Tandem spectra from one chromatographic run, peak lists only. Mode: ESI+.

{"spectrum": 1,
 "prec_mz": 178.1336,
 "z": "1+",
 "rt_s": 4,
 "data": {"178.1347": 1000,"119.0491": 155,"131.9740": 46,"98.9840": 39,"58.0655": 35,"149.9858": 32,"86.9779": 27}}

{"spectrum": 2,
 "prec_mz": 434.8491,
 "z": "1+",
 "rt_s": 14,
 "data": {"114.8930": 1000,"112.8959": 463,"122.9242": 335,"283.0204": 87,"387.7260": 62,"124.9227": 58,"350.9227": 55,"208.8821": 54,"174.8196": 47}}

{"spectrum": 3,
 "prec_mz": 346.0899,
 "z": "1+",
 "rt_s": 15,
 "data": {"261.9275": 1000,"346.0889": 821,"112.8958": 349,"193.9979": 291,"114.8930": 163,"183.1128": 140,"243.9840": 31}}

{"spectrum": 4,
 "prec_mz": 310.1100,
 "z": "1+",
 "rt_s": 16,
 "data": {"112.8955": 1000,"166.0841": 551,"114.8932": 426,"293.0895": 295,"84.0808": 247,"178.0237": 134,"128.0700": 74,"190.1733": 67,"225.1235": 58,"72.0519": 56}}

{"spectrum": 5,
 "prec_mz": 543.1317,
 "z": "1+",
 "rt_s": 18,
 "data": {"543.1315": 1000,"112.8956": 196,"381.0779": 191,"245.9567": 57,"337.7975": 54,"149.8415": 52,"520.6514": 52,"80.0608": 49,"105.0240": 48,"60.9192": 47}}

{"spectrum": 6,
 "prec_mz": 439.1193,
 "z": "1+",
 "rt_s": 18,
 "data": {"96.9218": 1000,"365.1035": 153,"277.0894": 93,"112.8954": 55}}

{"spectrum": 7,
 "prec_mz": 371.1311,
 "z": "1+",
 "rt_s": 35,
 "data": {"205.0471": 1000,"371.1313": 955,"266.0765": 522,"339.1065": 450,"206.0508": 51,"70.0656": 45,"226.1112": 41,"89.0597": 40}}

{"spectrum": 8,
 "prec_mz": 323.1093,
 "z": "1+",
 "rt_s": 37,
 "data": {"323.1106": 1000,"70.0655": 95,"222.2058": 31,"223.1380": 26,"263.0989": 26,"89.0197": 22,"70.0244": 22}}

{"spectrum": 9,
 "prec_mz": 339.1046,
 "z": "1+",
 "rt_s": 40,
 "data": {"339.1051": 1000,"181.0851": 83,"335.1176": 66,"242.1512": 60}}

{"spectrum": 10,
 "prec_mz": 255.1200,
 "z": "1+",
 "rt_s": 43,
 "data": {"255.1186": 1000,"215.0573": 68,"237.0758": 50,"237.1588": 46,"237.1245": 44,"126.0550": 43,"70.0653": 42,"138.0916": 38,"210.1119": 38,"140.0334": 30,"236.1286": 30,"55.0545": 22}}

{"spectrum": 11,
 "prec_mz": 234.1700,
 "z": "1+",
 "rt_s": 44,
 "data": {"234.1702": 1000,"186.1486": 252,"50.0442": 36}}

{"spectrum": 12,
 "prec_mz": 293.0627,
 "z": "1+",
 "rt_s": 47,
 "data": {"293.0632": 1000,"96.0443": 51,"116.0705": 50,"70.0653": 48,"188.0703": 46,"114.0553": 44,"50.0661": 28}}

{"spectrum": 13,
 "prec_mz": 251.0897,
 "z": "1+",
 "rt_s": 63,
 "data": {"251.0896": 1000,"234.1138": 189,"101.0595": 156,"59.9359": 137,"57.0400": 112}}

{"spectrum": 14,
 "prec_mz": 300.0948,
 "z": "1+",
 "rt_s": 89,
 "data": {"300.0945": 1000,"251.1246": 72,"183.1013": 58,"281.1353": 55,"297.9368": 43,"112.8839": 43,"256.0620": 42,"288.7758": 41,"216.0699": 40,"109.9545": 38,"60.9643": 35}}

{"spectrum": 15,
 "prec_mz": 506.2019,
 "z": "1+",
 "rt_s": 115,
 "data": {"303.0858": 1000,"151.0392": 250,"72.0810": 179,"203.0517": 157,"304.0906": 38,"137.0593": 30}}

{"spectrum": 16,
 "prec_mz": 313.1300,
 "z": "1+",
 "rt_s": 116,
 "data": {"277.1893": 1000,"103.8879": 949}}

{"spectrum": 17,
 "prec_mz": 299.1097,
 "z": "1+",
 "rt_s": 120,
 "data": {"299.1095": 1000,"281.1360": 157,"205.1541": 24,"67.9119": 24,"100.9537": 24,"63.9299": 23,"84.0808": 22}}

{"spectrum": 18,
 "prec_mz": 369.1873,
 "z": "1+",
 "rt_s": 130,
 "data": {"369.1880": 1000,"198.9708": 31,"70.0653": 29,"137.1781": 26}}

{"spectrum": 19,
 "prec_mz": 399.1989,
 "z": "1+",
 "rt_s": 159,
 "data": {"399.1978": 1000,"381.1859": 121,"70.0655": 35,"225.9133": 27,"53.0453": 21}}

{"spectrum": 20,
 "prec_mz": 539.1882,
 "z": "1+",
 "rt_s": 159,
 "data": {"539.1884": 1000,"175.0365": 642,"364.6836": 28,"94.0337": 24,"196.1395": 24}}

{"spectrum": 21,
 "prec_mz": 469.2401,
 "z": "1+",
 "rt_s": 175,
 "data": {"469.2365": 1000,"70.0653": 79,"383.0966": 71,"90.0334": 60,"164.9817": 47,"59.0621": 44,"71.0567": 43}}

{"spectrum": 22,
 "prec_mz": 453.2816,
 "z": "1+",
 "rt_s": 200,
 "data": {"453.2828": 1000,"435.2759": 49,"104.1068": 24,"435.2267": 22,"251.1245": 16,"271.9637": 11,"347.2978": 11,"125.0950": 11,"99.9319": 9}}

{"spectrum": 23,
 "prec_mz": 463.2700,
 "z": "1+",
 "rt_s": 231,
 "data": {"463.2751": 1000,"385.2367": 732,"367.2272": 662,"445.2599": 624,"173.1325": 580,"403.2470": 579,"95.0854": 542,"325.2168": 513,"427.2455": 499,"107.0854": 498,"301.2138": 480,"119.0859": 461,"137.0958": 450,"171.1165": 436}}

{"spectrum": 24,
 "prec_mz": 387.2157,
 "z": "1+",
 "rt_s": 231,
 "data": {"327.1948": 1000,"309.1837": 849,"369.2060": 845,"387.2211": 789,"351.1953": 668,"199.1118": 529,"341.2117": 529,"323.2002": 489,"291.1739": 433,"267.1751": 360,"281.1904": 354,"333.1849": 337,"257.0804": 301,"173.0956": 293}}

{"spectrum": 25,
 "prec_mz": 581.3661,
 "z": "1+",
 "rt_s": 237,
 "data": {"581.3705": 1000,"137.0587": 121,"410.1320": 113,"541.3651": 80,"315.8574": 78,"541.2798": 74,"512.9946": 69,"168.7951": 68,"204.0434": 63,"55.9642": 52}}

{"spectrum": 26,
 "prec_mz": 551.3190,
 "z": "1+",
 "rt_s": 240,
 "data": {"551.3269": 1000,"151.0390": 166,"107.0855": 96,"545.5035": 80,"125.0965": 74,"137.0592": 73,"165.0903": 72,"151.0741": 69,"93.0700": 64}}

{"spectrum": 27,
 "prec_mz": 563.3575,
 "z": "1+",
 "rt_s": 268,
 "data": {"563.3599": 1000,"59.0496": 112,"231.0218": 74,"107.0856": 74,"199.0078": 71,"121.1004": 68,"268.1537": 67,"247.2419": 63,"171.1050": 61,"99.0442": 60,"77.9199": 53,"97.0153": 52,"100.9745": 51}}

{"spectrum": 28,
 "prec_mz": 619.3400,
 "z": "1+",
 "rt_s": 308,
 "data": {"315.1672": 1000,"202.0835": 982,"148.0732": 285,"327.1684": 234,"227.1275": 117,"189.1125": 102,"125.0959": 57,"107.0855": 47,"184.0736": 39,"83.0855": 35,"203.0869": 32,"307.1544": 31}}

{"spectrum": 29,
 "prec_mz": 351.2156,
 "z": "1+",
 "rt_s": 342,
 "data": {"351.2144": 1000,"95.0855": 240,"107.0854": 215,"277.2154": 209,"125.0958": 184,"93.0699": 182,"81.0700": 103,"147.1168": 94,"99.0442": 90,"149.0958": 89,"105.0698": 81,"123.0802": 81,"71.0859": 75,"333.2056": 74}}

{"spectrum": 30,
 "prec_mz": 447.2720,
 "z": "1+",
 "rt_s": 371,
 "data": {"447.2719": 1000,"109.1011": 253,"81.0701": 152,"93.0700": 151,"107.0853": 141,"125.0959": 138,"133.1011": 138,"99.0805": 126,"95.0856": 109,"105.0696": 109,"147.1170": 105,"97.0647": 91,"131.0862": 88,"109.0644": 85}}

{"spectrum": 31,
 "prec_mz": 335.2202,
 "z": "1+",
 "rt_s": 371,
 "data": {"335.2195": 1000,"93.0698": 165,"81.0699": 141,"95.0853": 139,"99.0805": 70,"107.0856": 66,"67.0546": 64,"69.0701": 57,"121.1009": 50,"109.1008": 49,"119.0854": 45,"151.0745": 44,"105.0697": 43,"165.0903": 42}}

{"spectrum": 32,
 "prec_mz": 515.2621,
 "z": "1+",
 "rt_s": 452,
 "data": {"515.2641": 1000,"143.0163": 323,"55.0183": 254,"115.0213": 107,"142.9379": 75,"294.3008": 66,"141.9457": 62,"189.1624": 61}}

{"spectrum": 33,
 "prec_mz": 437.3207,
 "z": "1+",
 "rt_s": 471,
 "data": {"95.0855": 1000,"109.1014": 854,"71.0855": 787,"133.1011": 757,"81.0697": 619,"134.9974": 546,"357.0915": 540,"69.9639": 537,"309.0437": 525,"157.8245": 505,"67.0546": 505,"105.0698": 503,"241.8272": 469,"50.0198": 367}}

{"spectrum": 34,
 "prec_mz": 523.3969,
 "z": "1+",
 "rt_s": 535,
 "data": {"523.3934": 1000,"383.1129": 104,"95.0856": 71,"83.0854": 68,"60.0609": 58}}

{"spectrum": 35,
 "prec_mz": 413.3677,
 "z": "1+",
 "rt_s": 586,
 "data": {"413.3685": 1000,"81.0701": 533,"95.0855": 156,"141.8874": 144,"301.2562": 133}}

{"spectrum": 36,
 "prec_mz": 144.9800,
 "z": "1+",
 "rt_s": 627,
 "data": {"121.9661": 1000,"62.9295": 103,"103.9554": 65,"120.9651": 48,"105.0701": 36}}

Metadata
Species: Homo sapiens
Instrument: Q Exactive
Method: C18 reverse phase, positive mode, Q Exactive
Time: visit 2
Material: stool
Extract: ethanol-water (9:1)
Treatment: sleep restriction/sleep loss
Project: ONR Primary - Stool
Accession: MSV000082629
